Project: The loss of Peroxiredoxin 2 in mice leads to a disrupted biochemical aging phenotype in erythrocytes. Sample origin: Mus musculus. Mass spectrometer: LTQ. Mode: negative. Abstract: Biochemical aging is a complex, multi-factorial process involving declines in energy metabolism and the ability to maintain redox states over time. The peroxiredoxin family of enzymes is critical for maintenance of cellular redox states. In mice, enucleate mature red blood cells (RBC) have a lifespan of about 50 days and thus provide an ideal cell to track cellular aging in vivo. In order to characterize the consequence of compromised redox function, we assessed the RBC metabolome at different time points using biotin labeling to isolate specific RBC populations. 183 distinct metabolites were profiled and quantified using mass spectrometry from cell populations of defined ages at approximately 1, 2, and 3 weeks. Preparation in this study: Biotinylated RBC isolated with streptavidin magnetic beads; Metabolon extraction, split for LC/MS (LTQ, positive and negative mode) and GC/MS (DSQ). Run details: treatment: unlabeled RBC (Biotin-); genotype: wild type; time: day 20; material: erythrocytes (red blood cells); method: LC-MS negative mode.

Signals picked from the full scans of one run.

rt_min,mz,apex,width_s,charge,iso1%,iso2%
1.26,768.7,9.7e2,2,-,-,-
1.27,326.1,2.1e3,3,1,30,-
1.27,447.0,1.1e3,1,-,-,-
1.27,566.2,1.1e3,4,-,-,-
1.28,257.2,1.0e3,4,-,-,-
1.28,300.6,9.3e2,4,-,-,-
1.29,181.2,4.6e3,3,-,-,-
1.29,396.6,2.4e3,3,1,18,-
1.29,295.3,9.9e2,3,-,-,-
1.30,282.5,1.7e3,7,-,-,-
1.30,748.3,1.4e3,3,1,33,23
1.30,373.5,1.2e3,3,-,-,-
1.30,696.3,1.0e3,2,-,-,-
1.30,697.2,9.3e2,2,-,-,-
1.32,274.1,6.9e3,2,1,20,-
1.33,236.1,2.5e3,2,-,-,-
1.33,510.2,9.9e2,2,-,-,-
1.34,682.1,2.1e3,2,1,54,-
1.34,350.1,1.4e3,2,-,-,-
1.36,244.9,2.6e3,4,-,-,-
1.36,261.1,1.7e3,4,-,-,-
1.37,278.0,2.7e3,3,-,-,-
1.37,330.3,2.1e3,4,-,-,-
1.38,309.1,1.4e3,2,-,-,-
1.38,279.1,1.4e3,4,-,-,-
1.38,252.3,9.7e2,12,-,-,-
1.38,363.3,9.7e2,3,-,-,-
1.38,144.3,5.7e3,3,-,-,-
1.38,466.0,3.8e3,2,-,-,-
1.38,243.1,2.7e3,2,-,-,-
1.38,329.3,1.1e3,3,-,-,-
1.39,223.0,3.5e3,5,-,-,-
1.39,402.3,3.0e3,2,1,25,-
1.39,240.3,1.3e3,2,-,-,-
1.40,194.2,7.7e3,2,-,-,-
1.40,217.0,3.1e3,4,-,-,-
1.40,222.3,2.5e3,6,-,-,-
1.40,437.0,2.2e3,3,-,-,-
1.40,320.5,1.5e3,4,1,23,-
1.40,351.3,1.3e3,2,-,-,-
1.41,266.9,6.9e3,2,1,15,-
1.41,670.0,3.1e3,3,1,29,-
1.41,316.8,2.3e3,3,-,-,-
1.41,246.0,2.0e3,7,-,-,-
1.41,375.2,1.5e3,2,-,-,-
1.41,289.0,1.4e3,3,-,-,-
1.41,305.2,1.4e3,1,-,-,-
1.41,331.3,1.0e3,4,-,-,-
1.41,333.6,9.9e2,14,-,-,-
1.41,130.2,6.8e3,3,-,-,-
1.41,193.2,2.5e3,3,-,-,-
1.41,285.4,1.1e3,5,-,-,-
1.42,407.1,1.8e3,2,1,18,-
1.42,376.2,1.3e3,2,-,-,-
1.42,301.1,1.0e3,6,-,-,-
1.42,409.1,9.7e2,2,1,22,-
1.43,270.0,3.7e3,2,-,-,-
1.43,459.0,1.4e3,1,1,44,-
1.43,202.2,1.1e3,6,-,-,-
1.44,246.8,1.3e3,6,-,-,-
1.44,207.1,3.4e3,2,-,-,-
1.45,329.7,2.3e3,3,-,-,-
1.45,261.1,2.0e3,2,-,-,-
1.46,377.0,6.7e3,1,1,25,-
1.46,225.1,2.2e3,5,-,-,-
1.46,295.2,1.1e3,2,-,-,-
1.46,308.2,9.5e2,2,-,-,-
1.47,224.2,5.8e3,2,-,-,-
1.47,286.2,1.1e3,2,-,-,-
1.47,238.0,1.3e3,2,-,-,-
1.47,258.6,9.8e2,4,-,-,-
1.48,469.3,9.5e2,2,-,-,-
1.49,350.0,1.2e3,3,-,-,-
1.49,286.9,1.2e3,5,-,-,-
1.51,120.3,2.9e3,3,-,-,-
1.51,268.2,1.3e3,4,-,-,-
1.51,228.0,3.6e3,2,-,-,-
1.51,316.6,2.1e3,16,-,-,-
1.52,328.7,1.1e3,7,-,-,-
1.53,267.1,4.2e3,2,-,-,-
1.53,302.2,3.3e3,2,1,25,-
1.53,242.2,1.4e3,7,-,-,-
1.53,301.0,1.3e3,8,-,-,-
1.54,378.2,3.9e3,2,1,31,-
1.54,237.1,2.4e3,2,-,-,-
1.54,236.2,1.3e3,2,-,-,-
1.54,390.2,1.1e3,2,1,34,-
1.54,363.1,3.2e3,3,-,-,-
1.55,208.2,1.3e3,3,-,-,-
1.55,240.1,9.6e2,3,-,-,-
1.55,328.3,9.3e2,7,-,-,-
1.56,259.1,5.4e3,2,-,-,-
1.56,282.5,1.9e3,9,-,-,-
1.56,355.1,1.3e3,2,-,-,-
1.56,350.9,1.2e3,5,-,-,-
1.56,206.1,1.2e3,4,-,-,-
1.56,252.5,9.9e2,6,-,-,-
1.57,206.2,2.2e3,2,-,-,-
1.57,222.2,1.8e3,2,-,-,-
1.57,353.2,1.6e3,3,1,25,-
1.57,268.4,9.5e2,2,-,-,-
1.59,226.2,1.1e3,5,-,-,-
1.60,244.8,2.4e3,21,-,-,-
1.60,430.2,9.2e2,3,-,-,-
1.61,110.2,1.2e3,3,-,-,-
1.61,328.9,1.0e3,7,-,-,-
1.62,286.4,1.1e3,4,-,-,-
1.63,410.1,1.4e3,5,1,36,-
1.63,204.2,1.2e3,5,-,-,-
1.64,420.2,1.8e3,4,-,-,-
1.64,272.2,1.1e3,5,-,-,-
1.65,261.4,1.2e3,6,-,-,-
1.67,236.2,2.7e3,3,-,-,-
1.67,258.2,9.7e2,2,-,-,-
1.67,190.2,3.5e3,4,-,-,-
1.67,228.1,3.5e3,2,-,-,-
1.67,380.7,2.1e3,4,-,-,-
1.67,662.1,1.1e3,2,1,66,-
1.68,275.0,1.0e3,5,-,-,-
1.69,497.9,1.3e3,3,-,-,-
1.69,380.3,9.8e2,4,-,-,-
1.69,365.2,9.5e2,3,-,-,-
1.70,251.1,3.8e3,2,-,-,-
1.70,282.3,9.6e2,15,-,-,-
1.71,382.9,1.4e3,3,-,-,-
1.72,443.1,2.0e3,2,1,33,16
1.73,383.3,1.1e3,4,-,-,-
1.74,513.0,1.7e3,2,1,26,-
1.74,202.2,1.1e3,6,-,-,-
1.74,252.2,9.5e2,8,-,-,-
1.75,257.2,1.2e3,10,-,-,-
1.75,421.0,9.8e2,2,-,-,-
1.75,264.2,9.6e2,6,-,-,-
1.76,360.3,1.3e3,2,-,-,-
1.77,228.7,4.1e3,4,-,-,-
1.77,397.3,1.8e3,2,-,-,-
1.77,250.4,1.2e3,10,-,-,-
1.77,258.2,9.3e2,5,-,-,-
1.79,160.2,2.0e3,9,-,-,-
1.79,372.9,1.1e3,3,-,-,-
1.80,246.8,1.8e3,15,-,-,-
1.80,457.0,1.0e3,2,-,-,-
1.80,406.9,9.4e2,2,-,-,-
1.81,498.0,1.2e3,3,-,-,-
1.81,518.9,1.2e3,3,-,-,-
1.81,340.2,1.1e3,5,-,-,-
1.82,282.3,1.0e3,7,-,-,-
1.84,341.2,2.9e3,2,-,-,-
1.85,193.1,7.6e3,2,-,-,-
1.85,194.1,2.0e3,12,-,-,-
1.85,257.2,9.9e2,9,-,-,-
1.85,387.2,9.6e2,6,-,-,-
1.87,570.3,2.4e3,2,-,-,-
1.87,188.2,2.0e3,6,-,-,-
1.87,443.0,1.0e3,3,-,-,-
1.88,240.1,1.1e4,2,-,-,-
1.88,241.2,4.3e3,2,-,-,-
1.88,239.1,2.1e3,4,-,-,-
1.88,315.3,9.2e2,4,-,-,-
1.89,218.0,9.4e3,2,-,-,-
1.89,233.1,6.4e3,2,-,-,-
1.89,367.2,5.3e3,2,1,14,-
1.89,344.2,4.8e3,2,-,-,-
1.89,217.2,2.7e3,2,-,-,-
1.89,205.1,2.5e3,6,-,-,-
1.89,268.1,2.1e3,2,-,-,-
1.89,232.1,2.1e3,5,-,-,-
1.89,208.1,1.6e3,4,-,-,-
1.89,272.1,1.3e3,4,-,-,-
1.89,383.2,1.3e3,2,-,-,-
1.89,359.1,1.3e3,3,-,-,-
1.89,224.1,9.8e2,10,-,-,-
1.90,170.3,4.3e3,2,-,-,-
1.90,256.2,3.4e3,6,-,-,-
1.90,562.2,2.3e3,2,1,16,-
1.90,274.3,1.1e3,8,-,-,-
1.90,300.4,9.4e2,3,-,-,-
1.90,364.2,1.3e3,17,-,-,-
1.90,450.8,1.2e3,4,-,-,-
1.93,518.9,1.7e3,2,1,46,-
1.93,434.2,2.3e3,2,-,-,-
1.93,377.2,1.7e3,2,-,-,-
1.93,392.3,1.5e3,2,-,-,-
1.94,295.2,5.2e3,2,1,17,-
1.94,223.1,2.5e3,2,-,-,-
1.94,443.0,2.4e3,4,1,22,-
1.95,246.1,1.9e3,6,-,-,-
1.95,221.1,1.5e3,3,-,-,-
1.95,441.3,1.1e3,1,-,-,-
1.95,220.1,1.1e3,8,-,-,-
1.95,329.4,9.8e2,3,-,-,-
1.96,328.4,1.2e3,3,-,-,-
1.96,286.6,1.0e3,2,-,-,-
1.96,378.9,9.2e2,6,-,-,-
1.97,228.4,2.5e3,8,-,-,-
1.98,178.1,1.3e4,2,-,-,-
1.98,262.2,1.1e3,2,-,-,-
2.00,193.1,2.0e3,2,-,-,-
2.00,244.3,1.8e3,4,-,-,-
2.00,363.0,1.3e3,4,-,-,-
